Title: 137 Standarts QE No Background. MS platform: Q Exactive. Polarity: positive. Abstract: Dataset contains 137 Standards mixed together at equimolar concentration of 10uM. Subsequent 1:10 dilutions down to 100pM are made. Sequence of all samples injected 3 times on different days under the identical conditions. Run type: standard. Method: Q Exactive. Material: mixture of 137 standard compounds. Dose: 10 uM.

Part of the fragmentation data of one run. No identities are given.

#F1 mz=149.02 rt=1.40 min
[79.022,44]
[80.945,210]
[98.956,122]
[108.017,54]
[115.970,39]
[116.966,733]
[117.966,19]
[118.990,100]
[121.029,118]
[130.982,16]
[131.953,23]
[134.047,20]
[138.018,17]
[146.959,90]
[149.023,1000]

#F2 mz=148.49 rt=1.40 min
[79.022,81]
[79.949,59]
[80.946,420]
[83.943,25]
[98.956,228]
[114.971,38]
[115.970,207]
[116.966,1000]
[118.002,129]
[118.990,136]
[121.029,196]
[121.040,29]
[130.048,24]
[131.954,35]
[139.008,23]
[146.959,217]

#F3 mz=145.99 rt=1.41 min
[76.999,34]
[79.022,71]
[81.017,21]
[86.004,76]
[87.044,70]
[95.009,26]
[97.995,35]
[107.000,306]
[114.986,24]
[115.984,26]
[116.005,1000]
[123.992,32]
[124.990,36]
[125.011,85]
[134.919,22]

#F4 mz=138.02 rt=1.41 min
[76.999,185]
[77.997,84]
[78.950,41]
[79.022,40]
[86.004,396]
[87.002,149]
[95.009,71]
[96.007,29]
[97.995,30]
[98.993,67]
[99.011,52]
[99.990,68]
[107.000,336]
[107.998,516]
[108.017,374]
[108.995,187]
[109.992,47]
[114.971,143]
[116.005,604]
[117.003,1000]
[118.000,31]
[125.010,29]
[126.008,49]
[138.018,25]

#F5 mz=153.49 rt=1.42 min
[78.014,45]
[79.022,1000]
[101.014,103]
[109.011,212]
[114.003,37]
[118.016,85]
[120.941,29]
[121.028,185]
[123.008,554]
[123.991,27]
[124.006,58]
[130.982,176]
[131.015,29]
[132.014,43]
[134.920,27]
[137.060,72]
[139.001,29]
[141.016,77]
[150.951,606]

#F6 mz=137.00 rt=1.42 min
[76.999,124]
[79.022,28]
[86.004,263]
[95.009,51]
[97.995,41]
[107.000,388]
[107.990,21]
[108.995,30]
[116.005,1000]
[125.011,60]

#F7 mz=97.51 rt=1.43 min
[76.999,433]
[79.022,82]
[86.004,1000]
[95.009,222]

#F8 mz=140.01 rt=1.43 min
[80.946,285]
[98.956,126]
[116.966,1000]

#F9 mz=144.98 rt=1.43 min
[79.022,858]
[90.948,41]
[105.981,42]
[114.986,768]
[116.909,83]
[122.019,27]
[123.992,1000]
[134.920,496]
[135.927,24]
[137.943,22]

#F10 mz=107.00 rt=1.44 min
[76.999,475]
[79.022,81]
[79.055,213]
[86.004,1000]
[91.055,20]
[95.009,230]
[107.000,33]

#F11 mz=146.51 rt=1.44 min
[76.999,52]
[78.014,47]
[79.022,107]
[81.018,33]
[86.004,108]
[87.045,161]
[95.009,22]
[97.995,61]
[107.000,528]
[107.998,46]
[108.995,34]
[114.987,29]
[115.984,70]
[116.005,1000]
[117.003,90]
[123.992,31]
[124.990,62]
[125.011,68]
[134.920,34]
[137.012,20]

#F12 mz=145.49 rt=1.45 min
[76.999,57]
[78.014,53]
[79.022,1000]
[80.025,35]
[81.017,37]
[86.004,88]
[87.045,54]
[89.940,22]
[90.948,65]
[97.995,56]
[105.981,75]
[107.000,532]
[114.986,974]
[115.984,91]
[116.005,945]
[116.909,81]
[122.019,39]
[123.992,742]
[124.990,80]
[125.011,63]
[134.920,569]
[135.920,21]
[137.943,30]

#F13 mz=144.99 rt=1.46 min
[79.022,942]
[89.940,25]
[90.948,48]
[105.981,35]
[114.986,736]
[116.909,67]
[122.019,35]
[123.992,1000]
[134.920,525]

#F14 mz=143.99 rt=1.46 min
[79.022,880]
[84.960,44]
[88.953,41]
[104.984,28]
[106.977,31]
[113.989,1000]
[114.914,44]
[115.981,132]
[116.972,219]
[117.980,36]
[122.994,883]
[132.925,421]
[135.948,24]

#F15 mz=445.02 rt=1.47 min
[246.994,85]
[265.005,135]
[288.986,94]
[306.998,1000]
[325.008,425]

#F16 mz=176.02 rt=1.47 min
[86.004,24]
[97.995,37]
[107.000,318]
[116.005,1000]
[125.011,102]
[137.002,52]
[146.007,119]

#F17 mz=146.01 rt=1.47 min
[76.999,46]
[78.014,42]
[79.022,112]
[81.018,21]
[86.004,82]
[87.044,112]
[97.995,39]
[107.000,305]
[114.986,33]
[115.984,38]
[116.005,1000]
[123.992,36]
[124.990,89]
[125.011,113]
[134.919,37]

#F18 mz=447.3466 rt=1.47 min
[121.977,39]
[157.034,38]
[199.926,41]
[246.994,73]
[265.004,87]
[267.002,42]
[290.983,61]
[306.998,901]
[308.994,1000]
[311.824,39]
[325.008,441]
[327.005,398]

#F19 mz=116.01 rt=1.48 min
[75.027,605]
[76.999,263]
[79.022,87]
[86.004,1000]
[93.037,571]
[95.009,408]
[97.870,53]
[98.068,48]
[107.000,216]

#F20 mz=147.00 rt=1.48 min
[76.999,65]
[78.014,167]
[79.022,151]
[81.018,27]
[84.081,86]
[86.004,108]
[87.002,28]
[88.048,30]
[107.000,340]
[107.998,498]
[108.995,97]
[115.984,28]
[116.005,592]
[117.003,1000]
[119.001,49]
[123.964,59]
[123.992,23]
[124.990,28]
[125.011,29]
[125.990,73]
[126.008,102]
[130.086,28]
[137.012,236]
[138.916,56]

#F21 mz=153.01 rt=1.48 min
[79.022,862]
[82.934,22]
[93.070,35]
[95.050,39]
[101.014,179]
[107.086,46]
[109.011,382]
[109.102,38]
[110.019,34]
[114.003,80]
[118.016,118]
[121.029,417]
[123.008,1000]
[129.985,39]
[131.015,38]
[132.013,85]
[139.000,59]
[141.016,97]
[150.951,377]

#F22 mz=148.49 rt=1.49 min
[79.022,59]
[79.949,28]
[80.946,231]
[84.045,20]
[98.956,125]
[114.971,94]
[115.970,124]
[116.966,1000]
[118.002,93]
[118.990,115]
[121.029,208]
[146.958,98]

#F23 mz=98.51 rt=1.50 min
[76.999,460]
[77.989,20]
[79.022,76]
[80.946,63]
[81.070,42]
[86.004,1000]
[87.005,70]
[95.009,258]

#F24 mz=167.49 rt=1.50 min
[78.014,995]
[79.022,416]
[89.941,41]
[90.948,62]
[99.012,112]
[105.981,25]
[107.086,21]
[108.017,777]
[114.986,215]
[116.966,53]
[121.084,73]
[123.991,180]
[129.013,231]
[134.920,147]
[134.956,505]
[138.018,1000]
[139.983,33]
[144.988,512]
[149.023,80]
[150.091,40]
[150.951,602]
[152.930,27]
[152.967,131]
[157.011,45]

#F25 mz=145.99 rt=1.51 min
[76.999,33]
[78.014,28]
[79.022,112]
[81.018,33]
[86.004,39]
[87.045,92]
[97.995,34]
[107.000,357]
[114.986,45]
[115.984,42]
[116.005,1000]
[123.991,31]
[124.990,85]
[125.011,125]
[134.919,54]

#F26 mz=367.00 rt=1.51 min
[210.974,31]
[228.912,53]
[246.995,371]
[265.005,476]
[288.987,98]
[306.998,1000]
[325.008,421]

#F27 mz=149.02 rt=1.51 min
[79.022,33]
[80.946,132]
[98.956,66]
[108.017,60]
[115.970,33]
[116.966,535]
[117.966,29]
[118.990,48]
[121.029,135]
[130.982,12]
[131.953,11]
[138.018,11]
[146.959,41]
[149.023,1000]

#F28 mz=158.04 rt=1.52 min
[76.999,38]
[78.998,22]
[79.022,914]
[80.021,206]
[80.025,611]
[86.004,52]
[97.008,50]
[97.995,65]
[102.092,23]
[106.992,166]
[107.000,473]
[107.998,57]
[116.005,1000]
[117.003,146]
[125.003,177]
[125.011,85]
[137.002,38]
[146.007,28]

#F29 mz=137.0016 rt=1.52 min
[76.999,123]
[79.022,31]
[86.004,248]
[95.009,58]
[97.995,41]
[107.000,406]
[107.990,21]
[108.995,39]
[116.005,1000]
[125.011,70]

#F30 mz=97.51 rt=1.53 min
[76.999,461]
[79.022,84]
[86.004,1000]
[95.009,217]

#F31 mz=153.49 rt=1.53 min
[78.014,38]
[79.022,1000]
[101.014,110]
[109.011,286]
[114.987,46]
[116.966,62]
[118.016,83]
[121.028,226]
[123.008,511]
[123.992,23]
[124.007,53]
[130.982,267]
[132.013,40]
[137.060,46]
[141.016,50]
[150.951,529]

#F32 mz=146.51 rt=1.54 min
[76.999,44]
[78.014,59]
[79.022,114]
[81.018,34]
[86.004,93]
[87.045,152]
[97.995,52]
[107.000,529]
[107.998,47]
[108.995,28]
[114.986,26]
[115.984,74]
[116.005,1000]
[117.003,96]
[123.991,24]
[124.990,58]
[125.011,70]
[134.920,40]
[137.012,23]

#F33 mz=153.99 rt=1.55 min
[78.014,43]
[79.022,1000]
[80.025,43]
[81.018,76]
[90.948,21]
[91.054,23]
[102.011,23]
[109.011,58]
[109.959,20]
[110.009,35]
[112.972,29]
[114.986,24]
[116.966,192]
[122.032,31]
[123.008,111]
[123.991,62]
[124.006,173]
[130.982,990]
[137.060,329]
[150.951,574]
[151.952,22]

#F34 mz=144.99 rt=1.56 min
[79.022,905]
[90.948,27]
[105.981,41]
[114.986,719]
[116.909,90]
[122.019,67]
[123.992,1000]
[134.920,548]

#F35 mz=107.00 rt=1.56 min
[76.999,475]
[79.022,86]
[79.055,245]
[86.004,1000]
[91.055,29]
[95.009,226]
[107.000,35]

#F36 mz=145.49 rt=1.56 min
[76.999,36]
[78.014,36]
[79.022,728]
[80.025,28]
[81.018,24]
[86.004,82]
[87.044,40]
[90.948,47]
[97.995,62]
[105.981,65]
[107.000,522]
[114.986,761]
[115.984,56]
[116.005,1000]
[116.909,57]
[122.019,46]
[123.991,573]
[124.990,56]
[125.010,44]
[134.920,410]

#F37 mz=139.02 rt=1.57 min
[76.999,41]
[77.997,36]
[78.995,96]
[79.022,128]
[79.949,258]
[86.004,62]
[87.002,64]
[88.000,268]
[93.070,46]
[97.006,66]
[97.960,76]
[99.991,61]
[100.988,25]
[107.000,68]
[107.998,68]
[108.017,64]
[108.997,516]
[109.011,108]
[109.015,178]
[109.993,74]
[110.991,46]
[114.971,39]
[115.970,879]
[116.005,195]
[117.003,221]
[118.002,1000]
[121.028,195]
[127.007,68]

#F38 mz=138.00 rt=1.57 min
[76.999,192]
[77.997,82]
[78.950,53]
[79.022,42]
[86.004,408]
[87.002,143]
[95.009,66]
[96.007,32]
[96.961,32]
[97.995,35]
[98.993,51]
[99.012,46]
[99.990,93]
[107.000,347]
[107.998,510]
[108.017,345]
[108.995,252]
[109.993,32]
[114.971,245]
[116.005,695]
[117.003,1000]
[118.000,41]
[125.011,41]
[126.008,51]

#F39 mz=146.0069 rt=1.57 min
[76.999,44]
[79.022,91]
[86.004,63]
[87.044,83]
[107.000,333]
[116.005,1000]
[123.992,47]
[124.990,40]
[125.010,91]
[134.920,32]

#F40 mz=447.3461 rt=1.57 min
[122.932,35]
[156.138,39]
[166.970,43]
[246.995,88]
[250.907,43]
[265.005,174]
[288.989,46]
[290.983,47]
[306.998,961]
[308.003,64]
[308.994,1000]
[325.009,490]
[327.005,385]
[374.813,49]

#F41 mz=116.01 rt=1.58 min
[75.027,525]
[76.999,445]
[79.022,104]
[86.004,1000]
[93.037,441]
[95.009,253]
[97.996,40]
[98.068,31]
[107.000,387]
[107.990,31]
[108.995,47]

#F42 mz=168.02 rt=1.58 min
[78.014,207]
[79.022,95]
[99.012,107]
[108.017,705]
[114.986,28]
[116.966,58]
[123.991,34]
[129.013,217]
[131.007,72]
[134.920,86]
[134.956,81]
[138.018,1000]
[139.982,40]
[142.982,39]
[144.988,93]
[144.998,45]
[145.986,28]
[150.091,71]
[150.951,116]
[151.007,28]
[152.930,24]
[152.967,22]

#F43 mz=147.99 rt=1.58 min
[78.014,204]
[78.950,250]
[79.022,74]
[79.949,81]
[84.045,257]
[88.000,49]
[96.961,76]
[99.991,49]
[107.998,97]
[108.996,433]
[114.971,1000]
[115.970,535]
[117.003,192]
[118.002,920]
[126.987,51]
[127.007,44]
[130.029,60]
[130.049,45]
[137.987,89]
[138.013,64]

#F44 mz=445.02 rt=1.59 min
[246.994,89]
[265.005,123]
[288.987,86]
[306.998,1000]
[325.008,432]

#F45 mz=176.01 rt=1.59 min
[86.004,27]
[97.995,34]
[107.000,298]
[116.005,1000]
[125.011,88]
[137.002,55]
[146.007,123]

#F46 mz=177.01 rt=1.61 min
[76.999,31]
[79.022,61]
[80.946,66]
[86.004,42]
[95.086,23]
[97.995,69]
[98.956,46]
[98.993,37]
[107.000,464]
[107.998,371]
[116.005,1000]
[116.966,476]
[117.003,776]
[121.101,35]
[125.011,54]
[126.008,45]
[128.951,26]
[132.961,34]
[137.002,51]
[137.999,73]
[146.007,46]
[146.959,26]
[147.004,99]
[148.956,43]
[149.023,123]
[160.938,25]

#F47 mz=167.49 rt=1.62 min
[78.014,1000]
[79.022,402]
[84.960,56]
[88.953,23]
[89.940,25]
[90.948,23]
[99.012,119]
[105.981,31]
[107.086,25]
[108.017,556]
[114.986,237]
[116.910,24]
[116.966,81]
[121.084,32]
[123.991,140]
[129.013,162]
[134.920,167]
[134.956,479]
[138.018,794]
[139.982,32]
[142.982,71]
[144.988,543]
[149.023,88]
[150.951,580]
[152.930,23]
[152.967,138]
[157.011,74]

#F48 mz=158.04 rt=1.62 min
[76.999,26]
[78.998,23]
[79.022,697]
[80.021,155]
[80.025,507]
[86.004,47]
[97.008,65]
[97.995,52]
[106.992,175]
[107.000,469]
[107.997,53]
[116.005,1000]
[117.003,120]
[125.003,224]
[125.011,62]
[146.007,35]

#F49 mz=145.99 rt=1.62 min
[79.022,83]
[81.018,27]
[86.004,75]
[87.044,81]
[97.995,39]
[107.000,308]
[114.986,27]
[115.984,48]
[116.005,1000]
[123.992,42]
[124.990,66]
[125.011,116]
[134.920,34]

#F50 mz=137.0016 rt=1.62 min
[76.999,115]
[79.022,28]
[86.004,271]
[95.009,57]
[97.995,34]
[107.000,369]
[108.995,30]
[116.005,1000]
[125.010,58]

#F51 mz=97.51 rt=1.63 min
[76.999,482]
[79.022,85]
[86.004,1000]
[95.009,245]
